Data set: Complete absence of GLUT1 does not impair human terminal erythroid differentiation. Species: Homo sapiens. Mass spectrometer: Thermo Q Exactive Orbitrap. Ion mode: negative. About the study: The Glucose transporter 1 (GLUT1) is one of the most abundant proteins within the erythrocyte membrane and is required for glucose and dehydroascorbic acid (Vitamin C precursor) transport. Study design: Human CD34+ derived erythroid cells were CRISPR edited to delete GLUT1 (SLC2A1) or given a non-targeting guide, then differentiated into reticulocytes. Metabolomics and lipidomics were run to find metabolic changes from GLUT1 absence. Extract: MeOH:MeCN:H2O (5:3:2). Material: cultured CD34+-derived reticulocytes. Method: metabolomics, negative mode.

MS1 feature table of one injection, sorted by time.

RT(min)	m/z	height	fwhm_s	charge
0.57	207.014	3.5e4	4	-
0.57	566.051	3.4e4	4	1
0.57	349.054	3.3e4	3	-
0.57	200.985	3.2e4	3	-
0.57	807.097	2.9e4	2	-
0.57	152.985	2.1e4	3	-
0.57	319.043	2.0e4	3	-
0.57	174.040	1.6e4	2	-
0.57	103.038	1.4e4	1	-
0.57	466.113	1.2e4	5	-
0.57	310.984	1.1e4	3	-
0.57	98.963	5.3e4	3	-
0.57	454.976	3.0e4	2	-
0.57	241.011	2.3e4	2	-
0.57	163.024	2.2e4	3	-
0.57	264.952	1.6e4	3	-
0.57	173.008	1.5e4	4	-
0.57	383.100	1.3e4	1	-
0.58	166.974	7.3e4	4	-
0.58	88.986	4.4e4	2	-
0.58	414.846	3.7e4	1	-
0.58	603.965	3.7e4	2	-
0.58	429.010	3.5e4	2	-
0.58	250.093	3.5e4	2	-
0.58	604.070	3.4e4	4	-
0.58	254.913	3.3e4	2	-
0.58	334.880	3.2e4	2	-
0.58	236.902	3.1e4	2	-
0.58	197.894	3.1e4	2	-
0.58	404.054	3.0e4	1	-
0.58	508.976	2.6e4	5	-
0.58	134.033	2.6e4	2	-
0.58	143.034	2.5e4	2	-
0.58	243.027	2.5e4	2	-
0.58	905.074	2.0e4	2	-
0.58	512.822	1.9e4	1	-
0.58	268.983	1.8e4	2	-
0.58	182.855	1.0e4	2	-
0.58	488.877	6.9e4	1	-
0.58	412.870	5.5e4	2	-
0.58	429.058	5.1e4	2	-
0.58	300.049	4.1e4	2	-
0.58	357.104	3.6e4	2	-
0.58	586.854	3.3e4	1	-
0.58	180.859	3.1e4	2	-
0.58	608.836	3.0e4	1	-
0.58	230.963	2.8e4	4	-
0.58	258.038	2.4e4	2	-
0.58	177.859	2.2e4	2	-
0.58	244.022	2.0e4	2	-
0.58	175.060	1.9e4	2	-
0.58	445.053	1.9e4	2	-
0.58	434.124	1.8e4	2	-
0.58	260.089	1.5e4	2	-
0.59	190.017	7.2e4	3	-
0.59	558.064	5.2e4	2	-
0.59	304.061	4.8e4	4	-
0.59	72.941	3.7e4	2	-
0.59	206.869	2.0e4	2	-
0.60	308.099	7.0e4	3	-
0.60	195.975	6.8e4	2	-
0.60	80.962	6.4e4	2	-
0.60	114.018	5.7e4	2	-
0.60	232.082	5.6e4	1	-
0.60	145.049	5.3e4	2	-
0.60	326.065	5.1e4	2	-
0.60	89.968	5.1e4	1	-
0.60	193.978	5.0e4	1	-
0.60	497.092	4.8e4	2	-
0.61	272.089	6.2e4	3	-
0.61	248.863	5.4e4	2	-
0.61	203.020	5.1e4	2	-
0.61	162.019	4.8e4	2	-
0.61	250.860	4.9e4	2	-
0.62	354.911	7.0e4	2	-
0.62	254.926	6.3e4	2	-
0.62	172.940	6.1e4	2	-
0.62	258.892	4.9e4	2	-
0.62	118.049	4.5e4	1	-
0.62	171.019	3.3e4	3	-
0.62	156.027	7.5e4	2	-
0.62	378.955	6.9e4	3	-
0.62	488.928	6.8e4	2	-
0.62	394.906	6.1e4	1	-
0.62	211.082	5.8e4	2	-
0.62	356.908	5.8e4	1	-
0.62	296.952	5.4e4	2	-
0.62	200.954	5.3e4	2	-
0.62	186.938	5.3e4	1	-
0.62	422.898	5.1e4	2	-
0.62	436.914	5.0e4	1	-
0.62	99.007	4.9e4	1	-
0.62	504.902	4.9e4	1	-
0.62	474.912	4.6e4	2	-
0.62	366.937	4.2e4	2	-
0.62	378.893	4.2e4	2	-
0.62	502.943	4.1e4	1	-
0.62	201.037	4.0e4	2	-
0.62	446.981	3.9e4	2	-
0.62	556.915	3.7e4	1	-
